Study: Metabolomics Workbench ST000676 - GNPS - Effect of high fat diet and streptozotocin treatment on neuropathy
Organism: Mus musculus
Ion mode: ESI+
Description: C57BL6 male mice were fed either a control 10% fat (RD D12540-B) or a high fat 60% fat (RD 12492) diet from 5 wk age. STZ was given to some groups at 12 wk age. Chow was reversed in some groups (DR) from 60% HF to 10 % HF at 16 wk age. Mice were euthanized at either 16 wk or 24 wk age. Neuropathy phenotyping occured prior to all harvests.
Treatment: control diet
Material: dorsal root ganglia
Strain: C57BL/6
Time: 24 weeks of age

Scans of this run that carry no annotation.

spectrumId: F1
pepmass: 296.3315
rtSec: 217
mz: [296.332, 279.160, 205.085, 149.023]
intensity: [100, 15, 13, 79]

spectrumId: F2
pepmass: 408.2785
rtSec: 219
mz: [391.285, 348.258, 279.158, 261.145, 167.033, 149.022, 71.086]
intensity: [72, 12, 10, 5, 14, 100, 4]

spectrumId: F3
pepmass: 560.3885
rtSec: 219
mz: [560.387, 502.442, 282.315, 88.114]
intensity: [100, 6, 66, 9]

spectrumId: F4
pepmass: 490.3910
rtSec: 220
mz: [490.396, 473.333, 473.290, 417.220, 361.153, 361.146, 332.296, 305.097, 100.112, 83.089]
intensity: [100, 5, 70, 44, 17, 8, 6, 11, 34, 5]

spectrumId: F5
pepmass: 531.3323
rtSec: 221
mz: [531.328, 496.424, 496.392, 474.913, 418.301, 253.095, 119.086, 74.103, 59.063]
intensity: [45, 19, 19, 100, 9, 21, 24, 4, 10]

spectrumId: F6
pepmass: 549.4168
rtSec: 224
mz: [549.418, 540.905, 489.258, 489.232, 406.245, 317.109, 271.322, 270.315, 177.115, 133.086]
intensity: [100, 30, 23, 4, 3, 9, 13, 10, 4, 5]

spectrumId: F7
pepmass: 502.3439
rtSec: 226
mz: [502.346, 485.346, 467.369, 457.286, 442.287, 401.225, 359.206, 345.163, 313.277, 229.142]
intensity: [100, 22, 12, 99, 3, 92, 9, 23, 5, 3]

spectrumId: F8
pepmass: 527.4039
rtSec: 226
mz: [527.404, 520.341, 518.890, 510.371, 392.746, 341.341, 177.111, 133.087, 89.061, 71.062]
intensity: [100, 3, 32, 3, 3, 3, 5, 5, 4, 2]

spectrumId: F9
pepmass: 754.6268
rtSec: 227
mz: [754.622, 737.534, 694.402, 458.287, 457.289, 414.271, 401.236, 298.348, 297.336, 296.330]
intensity: [100, 4, 2, 3, 8, 3, 3, 40, 3, 2]

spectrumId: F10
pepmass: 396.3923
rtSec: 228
mz: [379.323, 378.367, 354.367, 338.349, 336.324, 295.182, 257.189, 154.029, 118.123, 59.064]
intensity: [99, 71, 89, 94, 100, 75, 35, 41, 40, 50]

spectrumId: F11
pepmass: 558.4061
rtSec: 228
mz: [558.414, 541.397, 523.425, 102.129]
intensity: [100, 5, 2, 27]

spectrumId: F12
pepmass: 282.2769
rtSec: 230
mz: [282.280, 207.094, 181.057, 180.980, 180.107, 152.030, 151.028, 150.027, 149.022, 55.058]
intensity: [100, 10, 4, 15, 4, 34, 47, 26, 18, 8]

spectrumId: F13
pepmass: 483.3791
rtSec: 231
mz: [483.377, 474.868, 466.375, 466.339, 415.248, 348.718, 340.211, 177.112, 133.084, 89.060]
intensity: [100, 58, 12, 4, 6, 4, 11, 4, 6, 6]

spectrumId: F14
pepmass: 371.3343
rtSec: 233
mz: [354.352, 353.402, 259.194, 241.186, 147.064, 129.055, 111.043, 101.059, 83.049, 59.062]
intensity: [20, 28, 35, 25, 29, 100, 30, 16, 10, 38]

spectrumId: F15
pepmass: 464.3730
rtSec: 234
mz: [464.379, 431.089, 423.336, 391.285, 345.735, 345.020, 186.160, 149.016, 88.110, 74.098]
intensity: [100, 4, 3, 9, 2, 3, 2, 5, 4, 41]

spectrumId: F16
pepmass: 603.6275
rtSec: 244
mz: [603.631, 415.341, 285.337, 284.332]
intensity: [29, 3, 3, 100]

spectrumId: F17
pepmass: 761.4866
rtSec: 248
mz: [761.484, 744.459, 688.394, 371.408, 284.331, 219.174, 184.072, 179.105]
intensity: [100, 9, 2, 2, 6, 63, 7, 3]

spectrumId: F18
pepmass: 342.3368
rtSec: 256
mz: [342.340, 324.362, 301.141, 254.283]
intensity: [61, 7, 100, 3]

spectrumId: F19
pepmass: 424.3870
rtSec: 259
mz: [424.384, 407.388, 407.328, 406.402, 406.311, 368.273, 366.340, 239.154, 71.088, 59.062]
intensity: [100, 32, 10, 12, 6, 6, 6, 11, 6, 18]

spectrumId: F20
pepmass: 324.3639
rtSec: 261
mz: [324.359, 307.188, 282.308, 279.159, 205.096, 205.079, 149.022, 97.100, 86.101, 69.073]
intensity: [100, 5, 4, 13, 2, 3, 11, 3, 2, 2]

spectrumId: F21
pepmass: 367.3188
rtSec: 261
mz: [349.331, 339.348, 325.329, 322.322, 322.315, 322.303, 297.335, 110.060, 89.116, 88.113]
intensity: [21, 5, 5, 6, 3, 3, 3, 3, 39, 100]

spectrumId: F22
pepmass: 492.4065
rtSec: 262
mz: [492.407, 475.298, 419.237, 307.109, 284.326, 149.021, 102.128]
intensity: [100, 7, 4, 4, 4, 3, 98]

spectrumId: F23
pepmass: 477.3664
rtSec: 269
mz: [436.309, 376.288, 374.267, 59.062]
intensity: [100, 34, 4, 7]

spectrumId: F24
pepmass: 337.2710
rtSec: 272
mz: [321.317, 279.101, 236.141, 84.081, 59.063]
intensity: [15, 14, 8, 3, 100]

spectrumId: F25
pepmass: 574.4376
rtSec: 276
mz: [574.438, 473.318, 417.255, 361.192, 279.158, 205.085, 149.023, 102.128, 101.108]
intensity: [100, 12, 4, 4, 3, 1, 1, 34, 2]

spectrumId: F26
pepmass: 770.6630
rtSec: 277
mz: [770.653, 475.324, 474.322, 473.316, 417.253, 361.191, 298.346, 298.309, 297.336, 296.331]
intensity: [100, 6, 7, 18, 8, 5, 33, 2, 3, 2]

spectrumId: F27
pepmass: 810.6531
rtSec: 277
mz: [810.655, 473.319, 417.256, 361.191, 338.377]
intensity: [62, 100, 29, 17, 8]

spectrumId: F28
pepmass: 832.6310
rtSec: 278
mz: [832.631, 495.300]
intensity: [33, 100]

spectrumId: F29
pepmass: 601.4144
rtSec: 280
mz: [601.417, 290.279, 129.102, 87.057]
intensity: [100, 4, 48, 22]

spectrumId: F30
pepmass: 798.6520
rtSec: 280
mz: [798.664, 780.549, 473.320, 417.260, 391.286, 361.196, 326.378, 326.339, 326.286, 149.026]
intensity: [100, 13, 49, 25, 68, 22, 27, 15, 19, 12]

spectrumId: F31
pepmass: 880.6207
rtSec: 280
mz: [695.502, 490.344, 473.318]
intensity: [100, 9, 36]

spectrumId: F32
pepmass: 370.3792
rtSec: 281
mz: [370.377, 353.345, 352.397, 352.357, 317.315, 312.327, 310.345, 310.298, 282.317, 59.063]
intensity: [100, 7, 4, 4, 2, 32, 3, 3, 5, 63]

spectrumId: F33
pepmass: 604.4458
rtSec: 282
mz: [604.450, 587.395, 569.356, 326.377, 326.339, 326.286, 309.260, 132.139, 132.113]
intensity: [100, 4, 6, 98, 8, 56, 10, 35, 4]

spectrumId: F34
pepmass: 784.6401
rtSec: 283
mz: [784.648, 643.532, 599.494, 489.307, 473.319, 417.251, 413.275, 394.304, 361.189, 184.067]
intensity: [31, 10, 5, 9, 100, 28, 4, 7, 23, 9]

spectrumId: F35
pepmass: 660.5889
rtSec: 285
mz: [660.598, 270.315]
intensity: [16, 100]

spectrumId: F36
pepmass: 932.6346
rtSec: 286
mz: [932.628, 621.312, 565.248, 509.171, 312.359, 312.322, 311.347]
intensity: [100, 98, 4, 3, 9, 9, 5]

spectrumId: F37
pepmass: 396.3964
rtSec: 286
mz: [396.392, 379.355, 379.320, 378.407, 378.381, 270.313, 254.281, 118.118, 88.115, 59.062]
intensity: [100, 9, 5, 8, 7, 3, 6, 6, 2, 43]

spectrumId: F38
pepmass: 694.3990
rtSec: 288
mz: [694.402, 579.538, 416.276, 415.296, 415.273, 414.274, 74.098]
intensity: [83, 100, 4, 4, 7, 4, 4]

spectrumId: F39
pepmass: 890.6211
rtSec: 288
mz: [890.627, 705.676, 270.315]
intensity: [100, 2, 80]

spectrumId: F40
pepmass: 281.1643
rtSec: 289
mz: [281.166, 207.092, 206.088, 205.087, 151.028, 150.026, 149.023, 123.032, 122.029, 121.028]
intensity: [25, 22, 9, 5, 100, 88, 55, 4, 5, 4]

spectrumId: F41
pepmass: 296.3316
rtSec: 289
mz: [296.331, 279.158, 205.085, 149.023]
intensity: [34, 24, 20, 100]

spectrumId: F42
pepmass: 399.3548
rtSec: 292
mz: [382.364, 381.332, 367.371, 354.374, 343.338, 339.345, 299.314, 283.324, 281.302, 199.076]
intensity: [51, 21, 23, 35, 100, 96, 28, 32, 38, 24]

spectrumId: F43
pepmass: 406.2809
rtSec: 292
mz: [406.279, 389.326, 389.280, 371.215, 282.321, 271.210, 216.958, 116.052, 88.113, 88.022]
intensity: [62, 24, 39, 18, 97, 15, 18, 100, 20, 42]

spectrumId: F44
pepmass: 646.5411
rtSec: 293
mz: [629.534, 559.470, 548.355, 389.266, 371.260, 368.447, 368.424, 368.349, 353.248, 253.199]
intensity: [6, 5, 5, 35, 28, 6, 15, 100, 28, 4]

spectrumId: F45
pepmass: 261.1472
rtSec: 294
mz: [201.067, 201.029, 160.000, 159.000, 141.005, 140.005, 102.969, 99.978, 98.976]
intensity: [13, 19, 32, 46, 5, 27, 14, 27, 100]

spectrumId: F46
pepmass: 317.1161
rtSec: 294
mz: [282.246, 257.143, 256.966, 218.016, 197.110, 197.089, 196.991, 163.112, 134.094, 128.957]
intensity: [40, 38, 100, 18, 33, 17, 17, 38, 21, 40]

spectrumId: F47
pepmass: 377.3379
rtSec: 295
mz: [377.341, 360.326, 342.303, 317.029, 316.995, 261.046, 261.036, 256.964, 217.055, 149.021]
intensity: [100, 3, 7, 3, 2, 3, 2, 23, 5, 2]

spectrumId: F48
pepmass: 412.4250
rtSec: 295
mz: [395.393, 395.362, 394.443, 354.376, 338.380, 324.332, 324.316, 296.325, 284.299, 59.062]
intensity: [86, 16, 41, 50, 100, 18, 29, 33, 25, 48]

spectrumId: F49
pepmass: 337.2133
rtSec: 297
mz: [337.211, 319.337, 279.097, 267.264, 95.087, 83.086, 71.086, 59.062, 57.072]
intensity: [50, 10, 7, 3, 5, 3, 6, 100, 5]

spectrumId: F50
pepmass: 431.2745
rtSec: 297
mz: [431.270, 414.385, 375.208, 372.924, 319.152, 263.080]
intensity: [80, 5, 100, 4, 26, 33]

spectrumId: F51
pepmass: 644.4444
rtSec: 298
mz: [644.444, 627.416, 609.474, 585.307, 507.367, 366.408, 366.353, 366.148, 106.073, 105.072]
intensity: [67, 100, 7, 5, 9, 30, 9, 11, 6, 10]

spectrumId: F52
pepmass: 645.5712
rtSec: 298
mz: [645.577, 628.443, 628.417, 610.413, 585.337, 585.300, 367.414, 366.408, 366.373, 270.315]
intensity: [100, 30, 34, 11, 8, 68, 31, 13, 6, 5]

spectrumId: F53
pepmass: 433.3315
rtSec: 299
mz: [398.351, 296.338, 282.142, 275.159, 149.024, 127.150, 120.085, 119.085, 85.105, 71.087]
intensity: [30, 30, 26, 43, 100, 47, 31, 62, 47, 41]

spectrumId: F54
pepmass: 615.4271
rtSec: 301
mz: [615.428, 606.931, 580.399, 571.291, 557.431, 413.285, 302.148, 225.202, 129.101, 87.057]
intensity: [100, 6, 4, 4, 6, 14, 10, 4, 65, 18]

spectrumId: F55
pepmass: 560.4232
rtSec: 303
mz: [560.423, 525.421, 502.401, 500.309, 231.993, 170.125, 88.120, 88.115, 74.094, 59.064]
intensity: [100, 3, 6, 3, 3, 1, 1, 6, 1, 3]

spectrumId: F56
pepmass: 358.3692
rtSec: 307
mz: [341.356, 341.093, 340.378, 338.375, 272.293, 256.299, 254.285]
intensity: [6, 14, 100, 3, 20, 20, 13]

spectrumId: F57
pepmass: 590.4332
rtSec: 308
mz: [590.436, 573.395, 573.368, 572.453, 555.461, 427.306, 312.366, 177.106, 133.082, 88.114]
intensity: [100, 5, 3, 3, 4, 6, 7, 2, 3, 6]

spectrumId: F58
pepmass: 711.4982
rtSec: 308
mz: [711.497, 571.369, 356.392, 321.326, 301.133, 219.181, 59.068]
intensity: [100, 4, 4, 6, 2, 1, 2]

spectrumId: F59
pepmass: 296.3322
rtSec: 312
mz: [296.332, 279.159, 205.086, 149.023, 121.028]
intensity: [33, 22, 18, 100, 4]

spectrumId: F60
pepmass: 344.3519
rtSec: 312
mz: [344.352, 327.347, 327.197, 327.078, 327.011, 303.149, 282.315, 251.047, 250.995, 174.992]
intensity: [72, 8, 7, 100, 10, 10, 8, 5, 7, 4]

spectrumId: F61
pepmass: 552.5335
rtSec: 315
mz: [535.476, 534.578, 517.500, 494.513, 494.229, 476.219, 312.369, 312.327, 281.051, 59.064]
intensity: [45, 45, 88, 43, 32, 100, 60, 34, 49, 33]

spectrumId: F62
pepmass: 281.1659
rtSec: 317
mz: [281.163, 239.153, 207.090, 206.090, 151.028, 150.025, 149.022, 123.033, 122.032, 121.025]
intensity: [29, 3, 20, 9, 100, 96, 62, 5, 5, 5]

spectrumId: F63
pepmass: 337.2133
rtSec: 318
mz: [337.217, 279.093, 59.063]
intensity: [64, 3, 100]

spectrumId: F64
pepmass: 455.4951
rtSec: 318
mz: [455.494, 420.380, 414.272, 413.257, 368.386, 284.292, 88.112]
intensity: [36, 4, 100, 13, 80, 6, 21]

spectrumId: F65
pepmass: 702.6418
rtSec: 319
mz: [312.362, 185.075, 184.072]
intensity: [100, 10, 61]

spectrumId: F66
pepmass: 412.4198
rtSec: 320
mz: [395.390, 394.441, 377.365, 369.345, 363.323, 356.342, 338.344, 282.314, 230.249, 212.235]
intensity: [75, 100, 13, 10, 10, 10, 26, 30, 30, 14]

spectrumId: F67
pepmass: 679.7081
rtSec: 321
mz: [679.710, 340.357]
intensity: [28, 100]

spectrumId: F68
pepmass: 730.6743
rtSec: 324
mz: [730.681, 654.545, 492.477, 391.293, 340.391, 339.284, 312.365, 284.336, 264.265, 184.072]
intensity: [25, 6, 10, 13, 73, 8, 100, 9, 5, 8]

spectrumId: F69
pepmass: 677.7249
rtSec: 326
mz: [677.729, 473.282, 312.362, 184.073]
intensity: [15, 6, 100, 74]

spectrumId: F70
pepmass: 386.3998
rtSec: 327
mz: [386.397, 369.361, 368.350, 326.345, 316.309, 298.316, 298.301, 282.315, 280.308, 280.296]
intensity: [100, 8, 15, 6, 8, 10, 8, 10, 6, 8]

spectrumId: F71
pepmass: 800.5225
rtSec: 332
mz: [800.529, 782.677, 742.539, 741.520, 617.506, 617.445, 447.349, 392.292, 354.375, 289.174]
intensity: [100, 5, 7, 7, 5, 5, 17, 4, 24, 4]

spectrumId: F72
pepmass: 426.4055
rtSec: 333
mz: [426.407, 409.411, 409.390, 409.360, 408.428, 368.351, 298.308, 296.330, 282.312, 59.062]
intensity: [100, 10, 5, 4, 7, 16, 2, 3, 6, 18]

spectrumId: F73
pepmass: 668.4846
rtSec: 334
mz: [668.483, 651.490, 525.479, 525.456, 390.343, 390.328, 327.379, 326.380, 320.292, 301.140]
intensity: [72, 5, 7, 7, 17, 26, 7, 14, 17, 100]

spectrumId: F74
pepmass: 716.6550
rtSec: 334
mz: [716.655, 326.378]
intensity: [51, 100]

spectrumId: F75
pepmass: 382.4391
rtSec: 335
mz: [382.438, 341.361, 336.370, 335.341, 298.351, 298.308, 284.293, 71.085, 57.074]
intensity: [100, 7, 2, 1, 4, 1, 36, 1, 3]

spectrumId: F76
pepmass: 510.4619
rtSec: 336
mz: [510.461, 493.448, 493.419, 492.472, 492.353, 475.457, 469.333, 469.308, 184.075, 59.061]
intensity: [100, 6, 9, 5, 9, 6, 45, 10, 8, 17]

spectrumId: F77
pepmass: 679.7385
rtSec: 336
mz: [550.493, 354.374, 340.357, 326.379, 312.365, 184.072]
intensity: [7, 25, 100, 17, 9, 3]

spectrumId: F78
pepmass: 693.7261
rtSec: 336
mz: [693.727, 676.530, 578.520, 415.274, 414.267, 382.406, 354.373, 340.353, 185.077, 184.073]
intensity: [24, 4, 9, 5, 5, 8, 100, 9, 16, 76]

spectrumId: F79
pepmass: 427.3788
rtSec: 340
mz: [410.405, 382.404, 315.254, 297.249, 283.314, 203.127, 185.116, 139.110, 121.098, 59.063]
intensity: [16, 16, 25, 18, 33, 27, 100, 20, 16, 19]

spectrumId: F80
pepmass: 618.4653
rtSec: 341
mz: [618.466, 562.401, 419.242, 88.112]
intensity: [100, 12, 1, 18]

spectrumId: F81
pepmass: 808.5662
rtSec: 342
mz: [808.568, 728.602, 710.592, 650.443, 649.441, 623.500, 548.541, 537.344, 264.268, 184.073]
intensity: [100, 5, 17, 4, 3, 3, 4, 2, 3, 10]

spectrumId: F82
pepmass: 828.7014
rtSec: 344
mz: [828.705, 298.346]
intensity: [62, 100]

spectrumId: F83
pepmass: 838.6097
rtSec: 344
mz: [838.614, 780.554, 697.511, 696.520, 653.550, 578.525, 184.073]
intensity: [46, 100, 27, 4, 11, 11, 9]

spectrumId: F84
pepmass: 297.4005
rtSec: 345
mz: [280.163, 206.089, 205.089, 150.027, 149.023, 122.034, 121.029]
intensity: [40, 27, 7, 100, 97, 4, 7]

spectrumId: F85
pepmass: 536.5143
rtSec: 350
mz: [536.515, 519.349, 503.101, 476.291, 364.178, 299.353, 298.347, 281.057, 147.058, 59.063]
intensity: [100, 3, 6, 7, 3, 10, 32, 10, 3, 8]

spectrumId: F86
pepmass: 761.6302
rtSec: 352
mz: [703.576, 184.073]
intensity: [100, 26]

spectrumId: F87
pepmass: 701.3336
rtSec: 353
mz: [683.585, 575.508, 184.073]
intensity: [5, 100, 27]

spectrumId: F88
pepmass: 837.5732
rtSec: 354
mz: [652.540, 651.536]
intensity: [100, 11]

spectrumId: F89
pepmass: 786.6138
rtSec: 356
mz: [728.535, 601.519, 262.050, 184.072]
intensity: [3, 100, 4, 19]

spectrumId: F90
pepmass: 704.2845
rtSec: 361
mz: [686.567, 185.076, 184.073]
intensity: [4, 17, 100]

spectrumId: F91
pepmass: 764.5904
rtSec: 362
mz: [706.539, 623.504, 579.524, 337.274, 184.073]
intensity: [44, 100, 5, 9, 7]

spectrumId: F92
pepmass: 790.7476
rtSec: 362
mz: [732.555, 649.516, 605.543, 604.541, 603.536, 369.352, 184.073]
intensity: [100, 4, 75, 15, 11, 4, 15]

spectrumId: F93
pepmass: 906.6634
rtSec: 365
mz: [889.583, 732.555, 629.551]
intensity: [14, 12, 100]

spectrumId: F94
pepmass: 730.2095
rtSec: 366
mz: [705.616, 185.076, 184.073]
intensity: [3, 8, 100]

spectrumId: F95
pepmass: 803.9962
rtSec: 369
mz: [745.491, 745.457, 689.634, 621.482, 619.555, 618.555, 617.570, 604.534, 413.270, 184.073]
intensity: [31, 15, 12, 33, 15, 100, 15, 21, 15, 22]

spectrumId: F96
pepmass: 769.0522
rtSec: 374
mz: [769.058, 758.574, 755.548, 754.527, 733.565, 732.554, 627.554, 627.517, 526.331, 184.075]
intensity: [100, 46, 14, 18, 24, 18, 14, 69, 11, 16]

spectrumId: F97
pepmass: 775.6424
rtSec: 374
mz: [758.552, 757.607, 717.592, 634.524, 590.558, 589.555, 341.294, 340.294, 339.295, 184.073]
intensity: [3, 4, 90, 10, 100, 10, 5, 7, 5, 20]

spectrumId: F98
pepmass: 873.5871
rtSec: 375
mz: [873.584, 782.568, 758.573, 688.635, 613.558]
intensity: [35, 4, 14, 5, 100]

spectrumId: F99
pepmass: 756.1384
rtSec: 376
mz: [754.521, 738.657, 738.621, 732.548, 697.483, 627.548, 627.527, 615.529, 341.312, 184.073]
intensity: [15, 15, 53, 16, 25, 59, 24, 26, 14, 100]

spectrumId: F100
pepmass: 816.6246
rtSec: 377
mz: [816.621, 758.571, 631.554, 184.073]
intensity: [25, 100, 8, 12]
